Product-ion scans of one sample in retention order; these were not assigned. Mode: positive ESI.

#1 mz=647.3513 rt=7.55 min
Mz:119.9853; rel:286 | Mz:133.0848; rel:418 | Mz:155.1039; rel:286 | Mz:177.1125; rel:484
Mz:212.1284; rel:341 | Mz:221.1364; rel:275 | Mz:239.0884; rel:297 | Mz:246.7852; rel:275
Mz:313.2695; rel:264 | Mz:337.1106; rel:253 | Mz:347.2535; rel:286 | Mz:377.8124; rel:275
Mz:383.9176; rel:330 | Mz:447.3153; rel:308 | Mz:527.3914; rel:1000 | Mz:528.3944; rel:330
Mz:567.4434; rel:374 | Mz:576.9415; rel:286

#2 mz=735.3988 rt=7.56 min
Mz:149.1006; rel:86 | Mz:161.1122; rel:82 | Mz:173.1513; rel:82 | Mz:227.1293; rel:82
Mz:347.1572; rel:104 | Mz:367.2810; rel:82 | Mz:393.3238; rel:86 | Mz:395.2463; rel:79
Mz:592.6773; rel:86 | Mz:612.4982; rel:111 | Mz:615.4457; rel:344 | Mz:616.4501; rel:86
Mz:631.4442; rel:100 | Mz:634.4538; rel:93 | Mz:635.4598; rel:133 | Mz:689.8088; rel:90
Mz:733.5186; rel:97 | Mz:735.3890; rel:1000

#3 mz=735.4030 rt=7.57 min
Mz:130.9800; rel:38 | Mz:134.0974; rel:41 | Mz:168.1164; rel:46 | Mz:265.1612; rel:39
Mz:287.1440; rel:50 | Mz:454.4965; rel:42 | Mz:477.9854; rel:42 | Mz:510.7276; rel:39
Mz:527.3967; rel:47 | Mz:601.5971; rel:44 | Mz:615.4476; rel:195 | Mz:616.4456; rel:72
Mz:633.4572; rel:61 | Mz:634.4636; rel:127 | Mz:635.4585; rel:101 | Mz:655.4810; rel:42
Mz:732.3601; rel:41 | Mz:735.3941; rel:1000

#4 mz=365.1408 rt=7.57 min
Mz:105.0356; rel:66 | Mz:147.1150; rel:52 | Mz:151.1444; rel:69 | Mz:215.0981; rel:66
Mz:219.2114; rel:69 | Mz:220.1013; rel:62 | Mz:233.2312; rel:62 | Mz:243.0990; rel:52
Mz:317.1877; rel:62 | Mz:363.2589; rel:52 | Mz:365.1362; rel:1000

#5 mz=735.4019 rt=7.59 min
Mz:120.9891; rel:55 | Mz:133.0825; rel:54 | Mz:177.1125; rel:62 | Mz:213.7908; rel:54
Mz:283.1153; rel:97 | Mz:314.8655; rel:49 | Mz:320.1688; rel:45 | Mz:571.4124; rel:61
Mz:612.5056; rel:47 | Mz:615.4414; rel:274 | Mz:616.4470; rel:102 | Mz:634.4587; rel:107
Mz:655.4979; rel:62 | Mz:656.4928; rel:49 | Mz:674.4183; rel:47 | Mz:733.0109; rel:49
Mz:733.4524; rel:47 | Mz:735.3915; rel:1000

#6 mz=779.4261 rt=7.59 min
Mz:141.1119; rel:55 | Mz:146.0983; rel:55 | Mz:177.1062; rel:60 | Mz:195.0648; rel:63
Mz:309.2777; rel:58 | Mz:338.9309; rel:55 | Mz:373.2258; rel:60 | Mz:472.0316; rel:60
Mz:479.3510; rel:102 | Mz:527.2951; rel:55 | Mz:659.4697; rel:262 | Mz:660.4736; rel:115
Mz:678.4901; rel:79 | Mz:679.5092; rel:89 | Mz:680.4935; rel:55 | Mz:699.5256; rel:68
Mz:763.4860; rel:63 | Mz:779.4176; rel:1000

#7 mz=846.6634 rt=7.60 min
Mz:155.9805; rel:80 | Mz:159.1097; rel:84 | Mz:173.1571; rel:214 | Mz:174.1605; rel:76
Mz:222.1233; rel:76 | Mz:231.1997; rel:92 | Mz:232.2012; rel:88 | Mz:233.1765; rel:103
Mz:289.2364; rel:92 | Mz:333.2705; rel:95 | Mz:371.2350; rel:76 | Mz:441.2389; rel:80
Mz:457.2597; rel:80 | Mz:513.3051; rel:95 | Mz:529.3652; rel:76 | Mz:765.5292; rel:111
Mz:780.4108; rel:84 | Mz:846.6539; rel:1000

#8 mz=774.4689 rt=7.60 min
Mz:137.0185; rel:64 | Mz:233.0765; rel:86 | Mz:251.0730; rel:70 | Mz:279.8332; rel:64
Mz:287.1404; rel:73 | Mz:303.0093; rel:61 | Mz:335.1969; rel:67 | Mz:430.2990; rel:64
Mz:457.2087; rel:77 | Mz:659.4747; rel:86 | Mz:677.4792; rel:1000 | Mz:678.4808; rel:501
Mz:679.4805; rel:268 | Mz:693.3849; rel:73 | Mz:699.5284; rel:64 | Mz:727.4772; rel:83
Mz:763.4620; rel:77 | Mz:771.5220; rel:73

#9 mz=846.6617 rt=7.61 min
Mz:137.1349; rel:49 | Mz:174.1616; rel:84 | Mz:175.1319; rel:43 | Mz:231.1952; rel:112
Mz:233.1772; rel:69 | Mz:234.1915; rel:45 | Mz:235.0442; rel:43 | Mz:246.1889; rel:45
Mz:289.2387; rel:102 | Mz:291.2212; rel:43 | Mz:350.2608; rel:65 | Mz:551.7083; rel:55
Mz:765.5320; rel:59 | Mz:801.5012; rel:51 | Mz:807.9837; rel:59 | Mz:829.6328; rel:86
Mz:830.6171; rel:59 | Mz:846.6508; rel:1000

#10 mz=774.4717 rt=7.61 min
Mz:177.1115; rel:64 | Mz:189.0868; rel:56 | Mz:207.9304; rel:61 | Mz:326.2162; rel:56
Mz:329.1566; rel:64 | Mz:359.2214; rel:64 | Mz:463.3080; rel:67 | Mz:533.1733; rel:61
Mz:659.4833; rel:88 | Mz:673.5317; rel:61 | Mz:677.4776; rel:1000 | Mz:678.4827; rel:256
Mz:679.4899; rel:109 | Mz:692.0035; rel:67 | Mz:704.3802; rel:56 | Mz:728.3033; rel:61
Mz:761.8389; rel:64 | Mz:771.0251; rel:69

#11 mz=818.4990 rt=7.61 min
Mz:131.0882; rel:83 | Mz:223.0606; rel:79 | Mz:367.2924; rel:83 | Mz:400.4013; rel:83
Mz:466.3531; rel:123 | Mz:487.4551; rel:79 | Mz:523.4036; rel:79 | Mz:631.5657; rel:83
Mz:703.4904; rel:107 | Mz:717.5538; rel:103 | Mz:721.5030; rel:1000 | Mz:721.7081; rel:91
Mz:722.5099; rel:281 | Mz:723.5256; rel:115 | Mz:772.5385; rel:79 | Mz:801.4111; rel:79
Mz:814.5502; rel:79 | Mz:814.6984; rel:79

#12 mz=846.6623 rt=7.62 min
Mz:115.1129; rel:44 | Mz:117.0881; rel:50 | Mz:173.1548; rel:221 | Mz:174.1553; rel:28
Mz:175.1345; rel:31 | Mz:217.1862; rel:29 | Mz:231.1942; rel:58 | Mz:232.1976; rel:37
Mz:289.2382; rel:43 | Mz:295.1949; rel:41 | Mz:313.2039; rel:38 | Mz:331.2137; rel:39
Mz:347.2786; rel:37 | Mz:464.2800; rel:25 | Mz:466.3464; rel:63 | Mz:467.3609; rel:51
Mz:829.6262; rel:49 | Mz:846.6517; rel:1000

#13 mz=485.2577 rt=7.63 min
Mz:109.0983; rel:83 | Mz:142.1198; rel:68 | Mz:142.9397; rel:142 | Mz:177.0533; rel:71
Mz:188.1263; rel:80 | Mz:214.1143; rel:122 | Mz:231.1185; rel:92 | Mz:242.1936; rel:71
Mz:268.1642; rel:71 | Mz:397.8513; rel:71 | Mz:441.2329; rel:116 | Mz:444.3685; rel:184
Mz:447.7989; rel:101 | Mz:469.3503; rel:116 | Mz:482.3198; rel:83 | Mz:482.3752; rel:98
Mz:483.3378; rel:160 | Mz:485.2509; rel:1000

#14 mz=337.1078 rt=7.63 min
Mz:112.0439; rel:50 | Mz:122.0323; rel:62 | Mz:164.8738; rel:47 | Mz:193.1297; rel:52
Mz:201.0815; rel:50 | Mz:239.2309; rel:92 | Mz:257.2504; rel:55 | Mz:275.2589; rel:42
Mz:285.2200; rel:60 | Mz:293.1753; rel:50 | Mz:294.7312; rel:55 | Mz:295.1944; rel:55
Mz:297.1991; rel:62 | Mz:306.2816; rel:50 | Mz:309.1099; rel:55 | Mz:331.2178; rel:70
Mz:335.2163; rel:92 | Mz:337.1035; rel:1000

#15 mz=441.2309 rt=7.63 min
Mz:170.1193; rel:48 | Mz:188.1276; rel:1000 | Mz:189.1334; rel:43 | Mz:206.1384; rel:254
Mz:207.1342; rel:52 | Mz:314.3045; rel:46 | Mz:439.3224; rel:46 | Mz:441.2269; rel:266

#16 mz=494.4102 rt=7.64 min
Mz:95.0888; rel:60 | Mz:119.0842; rel:66 | Mz:133.0839; rel:69 | Mz:134.1088; rel:69
Mz:142.1270; rel:63 | Mz:143.1044; rel:129 | Mz:170.1045; rel:78 | Mz:172.0053; rel:63
Mz:177.1142; rel:69 | Mz:185.1408; rel:72 | Mz:227.1651; rel:66 | Mz:248.0078; rel:75
Mz:283.2611; rel:1000 | Mz:284.2670; rel:156 | Mz:471.1878; rel:90 | Mz:477.3774; rel:195
Mz:478.3719; rel:129 | Mz:492.3617; rel:240

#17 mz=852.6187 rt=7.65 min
Mz:127.1135; rel:36 | Mz:163.1170; rel:34 | Mz:227.1232; rel:39 | Mz:273.1718; rel:31
Mz:299.0528; rel:38 | Mz:311.2108; rel:46 | Mz:357.1143; rel:54 | Mz:391.2721; rel:34
Mz:441.2244; rel:64 | Mz:443.2290; rel:42 | Mz:458.2083; rel:33 | Mz:519.6533; rel:38
Mz:655.2772; rel:34 | Mz:790.5295; rel:36 | Mz:808.0413; rel:36 | Mz:848.6677; rel:73
Mz:849.6594; rel:55 | Mz:852.6110; rel:1000

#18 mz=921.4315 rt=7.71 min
Mz:247.9310; rel:153 | Mz:250.9103; rel:214 | Mz:267.9982; rel:147 | Mz:321.9310; rel:529
Mz:341.9363; rel:168 | Mz:411.9324; rel:147 | Mz:431.9511; rel:168 | Mz:433.9403; rel:205
Mz:453.9510; rel:390 | Mz:545.9668; rel:147 | Mz:563.9772; rel:150 | Mz:565.9656; rel:350
Mz:566.9595; rel:159 | Mz:677.9779; rel:610 | Mz:678.9738; rel:306 | Mz:789.9887; rel:1000
Mz:790.9926; rel:240 | Mz:921.4191; rel:251

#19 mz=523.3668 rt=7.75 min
Mz:109.0984; rel:61 | Mz:127.1114; rel:69 | Mz:145.1004; rel:55 | Mz:161.0845; rel:61
Mz:165.1292; rel:55 | Mz:167.1383; rel:55 | Mz:310.2801; rel:72 | Mz:311.2775; rel:63
Mz:357.2535; rel:55 | Mz:395.2306; rel:55 | Mz:479.3546; rel:58 | Mz:482.0931; rel:58
Mz:491.3390; rel:55 | Mz:514.5313; rel:72 | Mz:520.4807; rel:58 | Mz:520.8824; rel:61
Mz:521.3513; rel:110 | Mz:523.3618; rel:1000

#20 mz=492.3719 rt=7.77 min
Mz:97.0610; rel:27 | Mz:98.1038; rel:30 | Mz:115.0819; rel:37 | Mz:121.1050; rel:27
Mz:175.1412; rel:32 | Mz:191.0575; rel:31 | Mz:215.1796; rel:37 | Mz:221.1347; rel:33
Mz:232.1271; rel:44 | Mz:232.2893; rel:28 | Mz:283.2653; rel:26 | Mz:357.3358; rel:30
Mz:397.2549; rel:28 | Mz:440.3538; rel:31 | Mz:453.8817; rel:32 | Mz:483.8734; rel:28
Mz:484.3915; rel:30 | Mz:492.3659; rel:1000

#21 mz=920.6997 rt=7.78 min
Mz:247.9310; rel:419 | Mz:250.9141; rel:298 | Mz:265.9476; rel:230 | Mz:299.9282; rel:238
Mz:319.9347; rel:286 | Mz:321.9299; rel:460 | Mz:341.9357; rel:302 | Mz:433.9410; rel:323
Mz:453.9486; rel:419 | Mz:545.9572; rel:218 | Mz:563.9731; rel:294 | Mz:565.9615; rel:742
Mz:655.9625; rel:218 | Mz:677.9774; rel:879 | Mz:678.9696; rel:314 | Mz:789.9899; rel:1000
Mz:790.9926; rel:387 | Mz:920.6872; rel:496

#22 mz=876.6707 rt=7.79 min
Mz:152.9929; rel:75 | Mz:177.1115; rel:103 | Mz:245.0764; rel:63 | Mz:247.1068; rel:66
Mz:299.1731; rel:69 | Mz:313.3132; rel:56 | Mz:327.2095; rel:66 | Mz:335.2951; rel:66
Mz:345.1706; rel:60 | Mz:492.3615; rel:60 | Mz:495.3482; rel:60 | Mz:518.0467; rel:56
Mz:529.2736; rel:63 | Mz:626.1859; rel:60 | Mz:661.2296; rel:66 | Mz:859.5441; rel:78
Mz:874.8716; rel:66 | Mz:876.6582; rel:1000

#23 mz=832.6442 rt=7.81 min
Mz:141.1640; rel:41 | Mz:143.1147; rel:41 | Mz:225.1113; rel:53 | Mz:233.1796; rel:53
Mz:309.1878; rel:70 | Mz:365.1376; rel:51 | Mz:406.2868; rel:43 | Mz:480.3649; rel:41
Mz:492.3693; rel:47 | Mz:503.2918; rel:43 | Mz:521.3793; rel:56 | Mz:539.3428; rel:43
Mz:551.3116; rel:43 | Mz:815.6031; rel:58 | Mz:816.5975; rel:73 | Mz:828.5736; rel:43
Mz:830.6246; rel:58 | Mz:832.6364; rel:1000

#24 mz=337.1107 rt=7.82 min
Mz:182.0644; rel:1000 | Mz:243.1290; rel:952 | Mz:327.2190; rel:952 | Mz:329.2036; rel:952

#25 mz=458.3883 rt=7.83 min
Mz:86.0606; rel:41 | Mz:115.0756; rel:54 | Mz:134.0905; rel:43 | Mz:143.0885; rel:41
Mz:151.0974; rel:206 | Mz:188.1287; rel:644 | Mz:189.1316; rel:125 | Mz:206.1369; rel:97
Mz:231.1963; rel:45 | Mz:299.2661; rel:41 | Mz:310.2856; rel:41 | Mz:313.2698; rel:84
Mz:328.3193; rel:54 | Mz:361.3319; rel:1000 | Mz:362.3330; rel:106 | Mz:373.2242; rel:43
Mz:388.1128; rel:41 | Mz:458.3835; rel:308

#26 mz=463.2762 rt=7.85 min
Mz:115.1124; rel:103 | Mz:116.1129; rel:46 | Mz:147.0371; rel:43 | Mz:173.1543; rel:213
Mz:174.1606; rel:57 | Mz:177.0957; rel:55 | Mz:185.1355; rel:62 | Mz:193.1491; rel:43
Mz:194.1507; rel:46 | Mz:231.1917; rel:85 | Mz:243.1849; rel:43 | Mz:272.2002; rel:44
Mz:297.2742; rel:60 | Mz:361.3333; rel:48 | Mz:383.3124; rel:1000 | Mz:384.3173; rel:226
Mz:385.3259; rel:96 | Mz:445.3581; rel:55

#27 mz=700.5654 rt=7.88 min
Mz:133.0839; rel:94 | Mz:149.0910; rel:72 | Mz:177.1131; rel:88 | Mz:217.1880; rel:88
Mz:265.1633; rel:98 | Mz:321.1801; rel:72 | Mz:339.2166; rel:72 | Mz:357.3274; rel:88
Mz:377.1964; rel:75 | Mz:391.0835; rel:75 | Mz:407.9155; rel:72 | Mz:590.3999; rel:75
Mz:669.4764; rel:78 | Mz:683.5262; rel:375 | Mz:684.5325; rel:81 | Mz:693.0973; rel:78
Mz:698.4601; rel:78 | Mz:700.5567; rel:1000

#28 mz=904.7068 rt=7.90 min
Mz:115.1133; rel:477 | Mz:117.0897; rel:295 | Mz:173.1561; rel:807 | Mz:174.1536; rel:375
Mz:190.1545; rel:261 | Mz:231.1942; rel:954 | Mz:232.1939; rel:250 | Mz:233.1797; rel:250
Mz:289.2355; rel:1000 | Mz:313.1780; rel:250 | Mz:356.0482; rel:295 | Mz:365.2852; rel:329
Mz:406.3276; rel:295 | Mz:845.0573; rel:284 | Mz:856.5453; rel:250 | Mz:887.6664; rel:511
Mz:888.6500; rel:409 | Mz:902.6697; rel:443

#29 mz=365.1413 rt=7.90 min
Mz:141.1089; rel:46 | Mz:163.0737; rel:34 | Mz:176.9978; rel:51 | Mz:186.9360; rel:60
Mz:191.0383; rel:53 | Mz:243.1039; rel:53 | Mz:255.2041; rel:46 | Mz:273.9413; rel:46
Mz:309.7535; rel:53 | Mz:362.1590; rel:46 | Mz:365.1378; rel:1000

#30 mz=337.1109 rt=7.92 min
Mz:131.0323; rel:1000 | Mz:161.1298; rel:791 | Mz:165.9195; rel:917 | Mz:179.0402; rel:875
Mz:187.1507; rel:1000 | Mz:209.1160; rel:791 | Mz:270.2289; rel:958 | Mz:290.1601; rel:958
Mz:319.2800; rel:791 | Mz:321.2083; rel:791 | Mz:335.2249; rel:750

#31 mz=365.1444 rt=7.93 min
Mz:105.0742; rel:731 | Mz:150.0245; rel:769 | Mz:162.9037; rel:885 | Mz:197.0115; rel:769
Mz:217.0238; rel:731 | Mz:235.2515; rel:1000 | Mz:273.2605; rel:808 | Mz:363.2607; rel:885

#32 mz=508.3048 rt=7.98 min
Mz:133.0842; rel:146 | Mz:169.1956; rel:73 | Mz:177.1134; rel:121 | Mz:178.1184; rel:70
Mz:181.0304; rel:63 | Mz:195.1256; rel:67 | Mz:238.8083; rel:63 | Mz:257.2448; rel:140
Mz:261.2648; rel:67 | Mz:292.8044; rel:83 | Mz:313.3082; rel:63 | Mz:321.2477; rel:63
Mz:366.1351; rel:73 | Mz:427.3385; rel:1000 | Mz:428.3451; rel:162 | Mz:429.3524; rel:102
Mz:439.3284; rel:67 | Mz:506.2936; rel:73

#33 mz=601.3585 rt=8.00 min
Mz:115.0564; rel:67 | Mz:131.0483; rel:54 | Mz:135.0448; rel:198 | Mz:136.0489; rel:52
Mz:146.0753; rel:57 | Mz:161.0582; rel:129 | Mz:161.0958; rel:1000 | Mz:162.0980; rel:98
Mz:177.1089; rel:59 | Mz:231.1288; rel:54 | Mz:265.1223; rel:54 | Mz:269.1267; rel:52
Mz:295.1691; rel:283 | Mz:296.1719; rel:93 | Mz:331.1725; rel:62 | Mz:541.3624; rel:52
Mz:559.3231; rel:52 | Mz:595.3860; rel:59

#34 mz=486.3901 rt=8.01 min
Mz:115.1140; rel:126 | Mz:116.1230; rel:98 | Mz:141.1143; rel:107 | Mz:160.9860; rel:93
Mz:188.1214; rel:252 | Mz:189.1251; rel:89 | Mz:197.1539; rel:103 | Mz:200.0088; rel:131
Mz:215.1243; rel:98 | Mz:261.1972; rel:93 | Mz:405.3630; rel:173 | Mz:449.3148; rel:89
Mz:484.3540; rel:154 | Mz:484.4137; rel:150 | Mz:484.4713; rel:79 | Mz:486.3858; rel:1000

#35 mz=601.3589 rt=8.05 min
Mz:135.0427; rel:158 | Mz:146.0719; rel:47 | Mz:161.0961; rel:1000 | Mz:162.0998; rel:123
Mz:295.1693; rel:277 | Mz:296.1706; rel:66

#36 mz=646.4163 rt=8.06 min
Mz:121.1007; rel:77 | Mz:132.0493; rel:84 | Mz:135.0447; rel:154 | Mz:160.0389; rel:77
Mz:161.0569; rel:77 | Mz:161.0964; rel:1000 | Mz:162.0969; rel:189 | Mz:163.0965; rel:77
Mz:240.1096; rel:80 | Mz:295.1690; rel:521 | Mz:296.1718; rel:164 | Mz:318.3855; rel:94
Mz:321.1077; rel:80 | Mz:363.7574; rel:84 | Mz:407.3293; rel:87 | Mz:451.9610; rel:84
Mz:643.3075; rel:199 | Mz:644.3123; rel:126

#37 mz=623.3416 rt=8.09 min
Mz:101.0576; rel:18 | Mz:135.0446; rel:182 | Mz:136.0455; rel:24 | Mz:183.0046; rel:17
Mz:207.1314; rel:18 | Mz:243.1414; rel:16 | Mz:243.2190; rel:17 | Mz:254.8804; rel:17
Mz:291.1195; rel:19 | Mz:378.1856; rel:18 | Mz:451.2810; rel:20 | Mz:454.8357; rel:17
Mz:473.1296; rel:19 | Mz:503.3232; rel:20 | Mz:567.8376; rel:22 | Mz:585.4203; rel:18
Mz:614.9489; rel:18 | Mz:623.3336; rel:1000

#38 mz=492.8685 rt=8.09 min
Mz:115.1105; rel:110 | Mz:117.0913; rel:94 | Mz:173.1551; rel:400 | Mz:214.1561; rel:227
Mz:243.1802; rel:119 | Mz:273.1851; rel:96 | Mz:289.2373; rel:133 | Mz:330.2322; rel:121
Mz:371.2582; rel:123 | Mz:481.8697; rel:348 | Mz:482.3727; rel:265 | Mz:482.8730; rel:169
Mz:484.3504; rel:600 | Mz:484.8549; rel:358 | Mz:485.3499; rel:110 | Mz:490.3766; rel:133
Mz:490.8839; rel:165 | Mz:492.8616; rel:1000

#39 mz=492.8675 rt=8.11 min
Mz:115.1121; rel:160 | Mz:173.1516; rel:338 | Mz:185.1370; rel:229 | Mz:214.1536; rel:149
Mz:231.1921; rel:149 | Mz:243.1760; rel:182 | Mz:269.7158; rel:244 | Mz:298.7428; rel:204
Mz:449.3815; rel:233 | Mz:477.3879; rel:146 | Mz:481.8680; rel:309 | Mz:482.3712; rel:327
Mz:482.8808; rel:204 | Mz:484.3514; rel:680 | Mz:484.8461; rel:447 | Mz:485.3578; rel:247
Mz:490.3785; rel:138 | Mz:492.8611; rel:1000

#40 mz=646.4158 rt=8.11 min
Mz:109.1025; rel:76 | Mz:122.0982; rel:100 | Mz:135.0452; rel:1000 | Mz:141.1120; rel:83
Mz:157.0974; rel:80 | Mz:161.0644; rel:121 | Mz:161.0957; rel:111 | Mz:175.1354; rel:76
Mz:189.0542; rel:76 | Mz:269.1122; rel:263 | Mz:270.1209; rel:111 | Mz:303.2240; rel:69
Mz:321.1533; rel:80 | Mz:365.1277; rel:76 | Mz:377.0574; rel:76 | Mz:402.9316; rel:80
Mz:421.3066; rel:80 | Mz:471.2087; rel:204

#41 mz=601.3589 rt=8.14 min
Mz:135.0444; rel:78 | Mz:161.0603; rel:74 | Mz:161.0960; rel:118 | Mz:189.0547; rel:1000
Mz:190.0584; rel:107 | Mz:281.1535; rel:44 | Mz:321.1475; rel:158 | Mz:322.1508; rel:40
Mz:471.2153; rel:473 | Mz:472.2200; rel:130

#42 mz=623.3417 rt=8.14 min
Mz:92.0238; rel:24 | Mz:101.0600; rel:26 | Mz:125.0954; rel:25 | Mz:229.0510; rel:25
Mz:236.2408; rel:24 | Mz:255.0836; rel:26 | Mz:278.1133; rel:29 | Mz:313.1465; rel:24
Mz:342.0458; rel:24 | Mz:479.2686; rel:25 | Mz:512.1980; rel:24 | Mz:535.3611; rel:25
Mz:566.3818; rel:24 | Mz:572.4045; rel:27 | Mz:572.9125; rel:45 | Mz:578.3657; rel:24
Mz:607.5024; rel:27 | Mz:623.3334; rel:1000

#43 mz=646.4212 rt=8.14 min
Mz:133.0660; rel:97 | Mz:135.0445; rel:67 | Mz:160.0491; rel:57 | Mz:161.0582; rel:95
Mz:161.0961; rel:227 | Mz:189.0540; rel:895 | Mz:190.0542; rel:128 | Mz:191.0632; rel:59
Mz:253.1601; rel:59 | Mz:256.1139; rel:88 | Mz:281.1619; rel:63 | Mz:293.1530; rel:116
Mz:295.0966; rel:133 | Mz:321.1458; rel:95 | Mz:471.2149; rel:1000 | Mz:472.2194; rel:280
Mz:601.3515; rel:271 | Mz:602.3532; rel:78

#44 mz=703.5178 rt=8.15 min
Mz:89.0632; rel:53 | Mz:117.0963; rel:66 | Mz:133.0854; rel:111 | Mz:134.0905; rel:61
Mz:177.1081; rel:66 | Mz:188.1013; rel:55 | Mz:201.1155; rel:61 | Mz:247.2352; rel:55
Mz:285.1531; rel:58 | Mz:292.3015; rel:58 | Mz:365.1344; rel:82 | Mz:380.2105; rel:55
Mz:429.2896; rel:66 | Mz:603.4538; rel:113 | Mz:623.3289; rel:55 | Mz:639.0629; rel:58
Mz:695.0039; rel:55 | Mz:703.5112; rel:1000

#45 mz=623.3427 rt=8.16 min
Mz:117.0849; rel:24 | Mz:127.0867; rel:21 | Mz:133.0817; rel:23 | Mz:139.0789; rel:22
Mz:227.2102; rel:20 | Mz:311.2986; rel:23 | Mz:356.2021; rel:23 | Mz:371.3425; rel:21
Mz:372.1974; rel:26 | Mz:411.3721; rel:23 | Mz:413.3342; rel:20 | Mz:449.7576; rel:20
Mz:566.3889; rel:20 | Mz:574.8956; rel:24 | Mz:575.4017; rel:31 | Mz:613.8694; rel:20
Mz:621.5038; rel:28 | Mz:623.3336; rel:1000

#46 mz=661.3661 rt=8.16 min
Mz:142.9379; rel:221 | Mz:151.0337; rel:109 | Mz:177.1143; rel:137 | Mz:194.9604; rel:77
Mz:255.2297; rel:70 | Mz:287.1491; rel:144 | Mz:357.1897; rel:70 | Mz:365.1315; rel:81
Mz:425.4097; rel:70 | Mz:497.3757; rel:74 | Mz:529.3519; rel:74 | Mz:537.3594; rel:133
Mz:541.4102; rel:305 | Mz:582.4865; rel:102 | Mz:619.6069; rel:88 | Mz:623.3043; rel:74
Mz:651.9838; rel:81 | Mz:661.3573; rel:1000

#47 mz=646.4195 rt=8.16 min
Mz:121.0635; rel:71 | Mz:135.0423; rel:315 | Mz:161.0577; rel:98 | Mz:161.0949; rel:121
Mz:189.0567; rel:391 | Mz:190.0567; rel:80 | Mz:215.1072; rel:103 | Mz:227.1068; rel:80
Mz:256.1078; rel:132 | Mz:267.1430; rel:74 | Mz:295.0948; rel:388 | Mz:321.1408; rel:74
Mz:443.2293; rel:138 | Mz:471.2167; rel:1000 | Mz:472.2198; rel:464 | Mz:473.2293; rel:71
Mz:601.3483; rel:80 | Mz:602.3514; rel:158

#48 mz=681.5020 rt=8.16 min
Mz:115.0778; rel:61 | Mz:117.0913; rel:57 | Mz:133.0861; rel:133 | Mz:134.0882; rel:59
Mz:365.1322; rel:256 | Mz:366.1438; rel:103 | Mz:450.0233; rel:64 | Mz:559.4141; rel:177
Mz:560.4159; rel:61 | Mz:598.4883; rel:142 | Mz:603.4464; rel:206 | Mz:604.4394; rel:111
Mz:615.3680; rel:59 | Mz:672.9913; rel:138 | Mz:678.3247; rel:61 | Mz:679.3198; rel:64
Mz:679.4028; rel:74 | Mz:681.4947; rel:1000

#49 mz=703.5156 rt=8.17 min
Mz:131.0688; rel:231 | Mz:133.0858; rel:414 | Mz:147.0467; rel:183 | Mz:239.1065; rel:231
Mz:395.2346; rel:192 | Mz:463.1286; rel:240 | Mz:546.7883; rel:192 | Mz:549.3529; rel:183
Mz:559.4172; rel:202 | Mz:592.1935; rel:192 | Mz:603.4404; rel:1000 | Mz:604.4460; rel:289
Mz:608.2670; rel:250 | Mz:620.3990; rel:308 | Mz:623.3210; rel:231 | Mz:682.4661; rel:192
Mz:700.4708; rel:250 | Mz:703.5069; rel:644

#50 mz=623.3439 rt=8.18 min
Mz:173.0788; rel:1000 | Mz:195.1465; rel:892 | Mz:220.1279; rel:678 | Mz:221.1941; rel:964
Mz:225.0398; rel:714 | Mz:240.8436; rel:857 | Mz:278.0896; rel:786 | Mz:349.7776; rel:714
Mz:368.3145; rel:786 | Mz:381.3278; rel:964 | Mz:447.3997; rel:750 | Mz:458.7961; rel:714
Mz:469.3878; rel:786 | Mz:532.2836; rel:714 | Mz:539.8557; rel:750 | Mz:577.3812; rel:786
Mz:577.8734; rel:786 | Mz:611.8863; rel:786

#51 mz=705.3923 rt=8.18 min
Mz:142.9376; rel:126 | Mz:179.0697; rel:71 | Mz:212.1343; rel:74 | Mz:237.0666; rel:77
Mz:265.1015; rel:77 | Mz:283.1131; rel:83 | Mz:292.2979; rel:74 | Mz:365.1328; rel:147
Mz:377.7992; rel:89 | Mz:493.3817; rel:98 | Mz:585.4333; rel:325 | Mz:586.4388; rel:92
Mz:587.4200; rel:101 | Mz:623.3317; rel:117 | Mz:624.3253; rel:144 | Mz:664.4243; rel:71
Mz:703.5164; rel:153 | Mz:705.3830; rel:1000

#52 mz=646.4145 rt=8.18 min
Mz:135.0429; rel:201 | Mz:159.0446; rel:57 | Mz:161.0966; rel:140 | Mz:189.0534; rel:64
Mz:207.0199; rel:46 | Mz:215.1076; rel:167 | Mz:216.1100; rel:76 | Mz:227.1077; rel:96
Mz:256.1099; rel:223 | Mz:257.1090; rel:59 | Mz:295.0957; rel:221 | Mz:306.1636; rel:46
Mz:321.1054; rel:46 | Mz:471.2167; rel:1000 | Mz:472.2220; rel:355 | Mz:473.2194; rel:54
Mz:601.3510; rel:120 | Mz:602.3534; rel:81

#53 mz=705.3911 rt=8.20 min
Mz:115.0479; rel:18 | Mz:142.9372; rel:28 | Mz:151.0320; rel:19 | Mz:239.0895; rel:56
Mz:243.1217; rel:17 | Mz:365.1373; rel:40 | Mz:371.7411; rel:18 | Mz:585.4326; rel:179
Mz:586.4393; rel:40 | Mz:587.4449; rel:26 | Mz:601.4182; rel:34 | Mz:604.4183; rel:27
Mz:604.4597; rel:22 | Mz:610.5099; rel:18 | Mz:623.3372; rel:19 | Mz:625.4318; rel:26
Mz:625.4868; rel:27 | Mz:705.3834; rel:1000

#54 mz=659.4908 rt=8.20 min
Mz:133.0818; rel:437 | Mz:177.1114; rel:479 | Mz:200.1411; rel:437 | Mz:209.1507; rel:479
Mz:230.1506; rel:542 | Mz:277.1856; rel:479 | Mz:421.2455; rel:458 | Mz:541.3978; rel:667
Mz:576.4194; rel:604 | Mz:581.4529; rel:583 | Mz:619.3516; rel:625 | Mz:642.4346; rel:521
Mz:650.9700; rel:1000 | Mz:651.4687; rel:604 | Mz:651.9787; rel:980 | Mz:656.4878; rel:688
Mz:656.9427; rel:542 | Mz:657.4961; rel:563

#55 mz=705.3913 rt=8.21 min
Mz:142.9372; rel:33 | Mz:239.0876; rel:24 | Mz:240.0852; rel:32 | Mz:283.1177; rel:31
Mz:285.0256; rel:22 | Mz:292.3032; rel:21 | Mz:306.2297; rel:21 | Mz:330.8074; rel:21
Mz:365.1330; rel:67 | Mz:386.3721; rel:24 | Mz:585.4330; rel:176 | Mz:586.4357; rel:59
Mz:601.4361; rel:38 | Mz:604.4370; rel:27 | Mz:626.5148; rel:56 | Mz:691.4969; rel:22
Mz:702.5266; rel:22 | Mz:705.3830; rel:1000

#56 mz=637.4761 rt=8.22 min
Mz:91.0556; rel:48 | Mz:100.1168; rel:50 | Mz:102.0698; rel:53 | Mz:127.1450; rel:50
Mz:133.0870; rel:112 | Mz:155.0979; rel:50 | Mz:177.1128; rel:186 | Mz:188.1013; rel:55
Mz:320.1798; rel:59 | Mz:509.8790; rel:53 | Mz:555.4681; rel:74 | Mz:559.4225; rel:114
Mz:560.4232; rel:63 | Mz:618.5764; rel:57 | Mz:629.4563; rel:77 | Mz:635.4120; rel:63
Mz:635.4597; rel:61 | Mz:637.4673; rel:1000

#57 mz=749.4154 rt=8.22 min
Mz:175.1362; rel:41 | Mz:241.1986; rel:70 | Mz:257.0753; rel:46 | Mz:269.7163; rel:54
Mz:270.2129; rel:41 | Mz:309.1316; rel:46 | Mz:317.2392; rel:44 | Mz:328.2702; rel:46
Mz:449.3489; rel:49 | Mz:599.3856; rel:42 | Mz:626.5230; rel:108 | Mz:629.4646; rel:334
Mz:630.4624; rel:154 | Mz:647.4738; rel:51 | Mz:648.4638; rel:112 | Mz:649.4752; rel:93
Mz:747.0735; rel:46 | Mz:749.4091; rel:1000

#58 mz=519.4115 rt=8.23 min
Mz:115.1122; rel:130 | Mz:173.1535; rel:407 | Mz:175.1323; rel:104 | Mz:185.1382; rel:75
Mz:231.1943; rel:155 | Mz:233.1752; rel:114 | Mz:270.2161; rel:96 | Mz:299.2559; rel:104
Mz:311.2928; rel:166 | Mz:321.1694; rel:83 | Mz:330.2289; rel:119 | Mz:510.8906; rel:1000
Mz:511.3941; rel:547 | Mz:511.8990; rel:319 | Mz:512.3843; rel:96 | Mz:513.3701; rel:417
Mz:513.8670; rel:140 | Mz:519.4064; rel:749

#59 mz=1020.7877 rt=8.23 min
Mz:115.1055; rel:55 | Mz:117.0903; rel:41 | Mz:173.1504; rel:51 | Mz:191.1676; rel:41
Mz:228.2093; rel:39 | Mz:229.0540; rel:55 | Mz:231.1939; rel:53 | Mz:241.0287; rel:53
Mz:289.2278; rel:49 | Mz:313.1922; rel:41 | Mz:347.2712; rel:33 | Mz:405.3090; rel:33
Mz:881.4760; rel:37 | Mz:883.4732; rel:41 | Mz:884.5135; rel:49 | Mz:1003.7441; rel:75
Mz:1004.7666; rel:79 | Mz:1020.7748; rel:1000

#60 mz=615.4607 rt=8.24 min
Mz:95.0851; rel:74 | Mz:117.0935; rel:80 | Mz:133.0861; rel:369 | Mz:146.0936; rel:68
Mz:161.0971; rel:65 | Mz:177.1168; rel:77 | Mz:201.1239; rel:62 | Mz:243.1539; rel:68
Mz:339.2993; rel:71 | Mz:377.2211; rel:80 | Mz:421.8292; rel:77 | Mz:577.5244; rel:71
Mz:606.9385; rel:155 | Mz:607.4393; rel:83 | Mz:607.9385; rel:92 | Mz:609.4105; rel:77
Mz:612.4706; rel:92 | Mz:615.4562; rel:1000

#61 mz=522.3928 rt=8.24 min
Mz:117.0924; rel:140 | Mz:173.1545; rel:281 | Mz:214.1530; rel:109 | Mz:233.1708; rel:107
Mz:243.1777; rel:126 | Mz:272.1981; rel:121 | Mz:298.7428; rel:119 | Mz:311.2954; rel:172
Mz:510.8934; rel:247 | Mz:511.3977; rel:378 | Mz:511.8959; rel:148 | Mz:513.3679; rel:172
Mz:513.8687; rel:477 | Mz:514.3760; rel:157 | Mz:519.4052; rel:174 | Mz:519.9057; rel:220
Mz:520.4130; rel:213 | Mz:522.3859; rel:1000

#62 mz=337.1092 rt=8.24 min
Mz:185.0192; rel:76 | Mz:239.2357; rel:57 | Mz:295.1942; rel:54 | Mz:297.9881; rel:57
Mz:311.1408; rel:76 | Mz:311.1829; rel:57 | Mz:317.8148; rel:62 | Mz:335.1876; rel:70
Mz:335.2190; rel:70 | Mz:337.1046; rel:1000

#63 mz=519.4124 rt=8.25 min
Mz:115.1101; rel:190 | Mz:117.0905; rel:151 | Mz:173.1543; rel:476 | Mz:214.1560; rel:155
Mz:231.1959; rel:163 | Mz:233.1741; rel:112 | Mz:243.1777; rel:140 | Mz:269.7171; rel:201
Mz:272.7012; rel:102 | Mz:289.2328; rel:143 | Mz:327.7568; rel:90 | Mz:356.7808; rel:125
Mz:510.8913; rel:828 | Mz:511.3939; rel:896 | Mz:511.8955; rel:287 | Mz:513.3705; rel:473
Mz:513.8690; rel:295 | Mz:519.4050; rel:1000

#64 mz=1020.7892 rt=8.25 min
Mz:115.1118; rel:18 | Mz:116.1128; rel:17 | Mz:117.0910; rel:72 | Mz:157.1197; rel:18
Mz:173.1515; rel:69 | Mz:175.1300; rel:26 | Mz:194.8687; rel:17 | Mz:231.1945; rel:46
Mz:232.1956; rel:28 | Mz:249.2075; rel:19 | Mz:289.2405; rel:45 | Mz:290.2346; rel:17
Mz:328.2662; rel:18 | Mz:347.2761; rel:18 | Mz:1003.7344; rel:23 | Mz:1003.7764; rel:29
Mz:1004.7466; rel:26 | Mz:1020.7778; rel:1000

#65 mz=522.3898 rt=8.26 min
Mz:117.0901; rel:118 | Mz:173.1538; rel:382 | Mz:231.1921; rel:222 | Mz:233.1757; rel:153
Mz:243.1734; rel:150 | Mz:269.7170; rel:215 | Mz:291.2177; rel:113 | Mz:301.2208; rel:155
Mz:510.8920; rel:887 | Mz:511.3961; rel:609 | Mz:511.8983; rel:241 | Mz:513.3674; rel:477
Mz:513.8704; rel:435 | Mz:514.3693; rel:171 | Mz:519.4031; rel:477 | Mz:519.9058; rel:245
Mz:520.4097; rel:243 | Mz:522.3822; rel:1000

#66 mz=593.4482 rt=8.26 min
Mz:107.9736; rel:47 | Mz:133.0876; rel:138 | Mz:144.0760; rel:56 | Mz:146.0959; rel:56
Mz:161.0112; rel:45 | Mz:177.1132; rel:71 | Mz:329.2070; rel:47 | Mz:366.1387; rel:47
Mz:377.2148; rel:47 | Mz:406.2626; rel:47 | Mz:428.3093; rel:56 | Mz:577.5526; rel:52
Mz:584.9265; rel:185 | Mz:585.4343; rel:131 | Mz:585.9184; rel:49 | Mz:587.4026; rel:82
Mz:591.8448; rel:52 | Mz:593.4398; rel:1000

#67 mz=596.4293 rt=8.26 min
Mz:100.0869; rel:78 | Mz:133.0860; rel:78 | Mz:243.1196; rel:89 | Mz:303.2758; rel:78
Mz:459.7799; rel:78 | Mz:461.7601; rel:82 | Mz:545.2362; rel:92 | Mz:548.7608; rel:78
Mz:551.3066; rel:82 | Mz:584.9316; rel:436 | Mz:585.4291; rel:298 | Mz:586.4304; rel:78
Mz:587.9058; rel:124 | Mz:593.4410; rel:1000 | Mz:593.8902; rel:121 | Mz:593.9432; rel:730
Mz:594.4497; rel:252 | Mz:596.4266; rel:532

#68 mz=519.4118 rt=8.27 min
Mz:115.1120; rel:151 | Mz:173.1537; rel:276 | Mz:214.1544; rel:103 | Mz:231.1951; rel:117
Mz:233.1749; rel:78 | Mz:243.1755; rel:95 | Mz:269.7170; rel:137 | Mz:270.2220; rel:78
Mz:272.1967; rel:101 | Mz:298.7438; rel:98 | Mz:327.7596; rel:78 | Mz:510.8931; rel:1000
Mz:511.3938; rel:435 | Mz:511.8955; rel:148 | Mz:512.3932; rel:104 | Mz:513.3702; rel:233
Mz:513.8737; rel:172 | Mz:514.3754; rel:114

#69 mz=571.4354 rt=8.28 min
Mz:133.0848; rel:111 | Mz:155.0953; rel:62 | Mz:161.0946; rel:59 | Mz:177.1155; rel:88
Mz:201.0787; rel:64 | Mz:253.2705; rel:59 | Mz:295.6828; rel:70 | Mz:329.1639; rel:62
Mz:349.1976; rel:67 | Mz:429.2935; rel:59 | Mz:439.2534; rel:67 | Mz:540.5070; rel:72
Mz:562.9163; rel:142 | Mz:563.4137; rel:186 | Mz:563.9103; rel:129 | Mz:565.9692; rel:80
Mz:569.4484; rel:70 | Mz:571.4276; rel:1000

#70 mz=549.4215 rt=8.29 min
Mz:111.0842; rel:183 | Mz:117.0784; rel:214 | Mz:117.9642; rel:168 | Mz:133.0794; rel:198
Mz:135.0892; rel:168 | Mz:177.1090; rel:305 | Mz:208.1340; rel:168 | Mz:245.1357; rel:176
Mz:271.2432; rel:176 | Mz:291.1297; rel:183 | Mz:300.2850; rel:420 | Mz:346.1023; rel:176
Mz:540.4792; rel:191 | Mz:540.8474; rel:252 | Mz:540.9006; rel:1000 | Mz:541.4091; rel:695
Mz:543.3941; rel:313 | Mz:547.4139; rel:191

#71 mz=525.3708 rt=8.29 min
Mz:115.1117; rel:612 | Mz:117.0913; rel:449 | Mz:173.1533; rel:714 | Mz:174.1574; rel:408
Mz:185.1325; rel:449 | Mz:214.1549; rel:1000 | Mz:215.1630; rel:326 | Mz:231.1970; rel:418
Mz:232.2000; rel:286 | Mz:243.1724; rel:367 | Mz:301.2216; rel:388 | Mz:348.2831; rel:347
Mz:429.2829; rel:296 | Mz:505.3367; rel:275 | Mz:513.8796; rel:255 | Mz:514.3869; rel:275
Mz:521.8739; rel:296 | Mz:522.8944; rel:265

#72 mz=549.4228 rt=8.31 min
Mz:107.9665; rel:151 | Mz:133.0847; rel:474 | Mz:166.0885; rel:164 | Mz:177.1128; rel:151
Mz:239.1616; rel:151 | Mz:258.2525; rel:164 | Mz:274.1715; rel:158 | Mz:301.2950; rel:158
Mz:343.3593; rel:178 | Mz:411.1862; rel:158 | Mz:414.7874; rel:158 | Mz:532.4984; rel:237
Mz:540.5146; rel:164 | Mz:540.9055; rel:1000 | Mz:541.3978; rel:401 | Mz:541.9045; rel:487
Mz:542.4180; rel:250 | Mz:543.3788; rel:447

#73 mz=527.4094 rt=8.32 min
Mz:174.0791; rel:68 | Mz:254.1411; rel:78 | Mz:273.2595; rel:94 | Mz:356.2843; rel:70
Mz:385.2508; rel:76 | Mz:518.7470; rel:76 | Mz:518.8860; rel:776 | Mz:519.3912; rel:623
Mz:519.8845; rel:167 | Mz:520.3952; rel:94 | Mz:521.3644; rel:161 | Mz:521.8649; rel:83
Mz:522.3734; rel:151 | Mz:523.8929; rel:70 | Mz:524.3623; rel:458 | Mz:524.8639; rel:331
Mz:525.3634; rel:286 | Mz:527.4044; rel:1000

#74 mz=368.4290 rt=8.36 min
Mz:135.1122; rel:38 | Mz:145.1219; rel:41 | Mz:163.1551; rel:33 | Mz:205.1930; rel:31
Mz:283.2090; rel:36 | Mz:284.8177; rel:23 | Mz:300.0438; rel:34 | Mz:324.3194; rel:33
Mz:351.1916; rel:33 | Mz:365.1237; rel:33 | Mz:366.1378; rel:122 | Mz:368.4250; rel:1000

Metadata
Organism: Homo sapiens
Acquired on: maXis
Preparation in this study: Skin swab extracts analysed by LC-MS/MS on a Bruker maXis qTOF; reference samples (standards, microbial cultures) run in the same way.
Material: skin swab
Data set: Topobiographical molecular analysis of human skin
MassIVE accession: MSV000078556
